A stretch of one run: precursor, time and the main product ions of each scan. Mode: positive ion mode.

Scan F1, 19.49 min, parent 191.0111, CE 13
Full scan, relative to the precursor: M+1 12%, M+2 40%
132.970[999]
148.942[220]
133.041[155]
133.976[148]
135.035[143]
174.017[117]
134.967[107]
132.901[95]
134.046[92]
107.958[69]
136.049[67]
130.980[67]
133.923[67]
148.115[65]
146.040[62]
132.931[61]
131.928[60]
115.974[58]
151.044[55]
133.056[51]
113.969[48]
149.938[48]
100.957[45]

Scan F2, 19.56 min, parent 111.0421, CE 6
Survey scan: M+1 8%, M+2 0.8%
111.042[999]
111.077[74]

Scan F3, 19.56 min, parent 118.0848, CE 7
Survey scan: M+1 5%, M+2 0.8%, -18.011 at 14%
118.084[999]
117.896[20]
118.062[17]

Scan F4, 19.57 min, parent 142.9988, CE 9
111.044[999]
127.021[689]
102.950[509]
125.096[367]
102.013[251]

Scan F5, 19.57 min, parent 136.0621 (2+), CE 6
136.058[999]
119.047[345]
119.033[302]
109.069[228]
108.044[141]
116.993[139]
138.054[63]
138.022[53]
118.998[29]

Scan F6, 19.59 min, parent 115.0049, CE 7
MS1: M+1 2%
114.033[999]
114.062[499]
114.983[403]
115.054[350]
114.930[291]
114.089[79]

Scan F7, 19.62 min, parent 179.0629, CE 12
121.022[999]
161.054[69]
162.047[67]
104.007[65]
120.986[61]
122.022[61]
179.063[59]
160.050[48]

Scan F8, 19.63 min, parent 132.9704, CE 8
107.054[999]
109.020[759]
115.004[515]
119.033[269]
104.903[232]

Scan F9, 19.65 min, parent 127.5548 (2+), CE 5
102.045[999]
107.042[896]
110.971[888]
111.043[808]
107.538[678]
129.992[412]
111.008[374]
110.000[373]
130.155[287]
111.981[222]
110.102[213]
111.117[153]

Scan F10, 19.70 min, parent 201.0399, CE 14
143.000[999]
114.981[751]
101.992[642]
143.045[632]
143.994[588]
102.968[400]
108.041[358]
118.993[354]
157.014[320]
141.050[314]
141.953[299]
142.051[247]
161.036[243]
102.087[241]
115.978[238]
184.071[234]
181.983[222]
108.029[188]
100.982[182]
102.923[181]
105.003[170]
145.074[169]
145.023[169]
120.970[157]
139.997[141]
112.958[137]
127.023[133]
121.020[128]

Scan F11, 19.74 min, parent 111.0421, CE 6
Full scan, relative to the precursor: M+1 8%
111.042[999]
111.079[81]

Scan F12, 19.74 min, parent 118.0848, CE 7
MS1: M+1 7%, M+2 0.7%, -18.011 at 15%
118.085[999]
101.015[11]

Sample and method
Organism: Homo sapiens
Mass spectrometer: Agilent 6550 QTOF
Material: follicular fluid
Method: RPLC positive mode
Clinical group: unexplained infertility
Sample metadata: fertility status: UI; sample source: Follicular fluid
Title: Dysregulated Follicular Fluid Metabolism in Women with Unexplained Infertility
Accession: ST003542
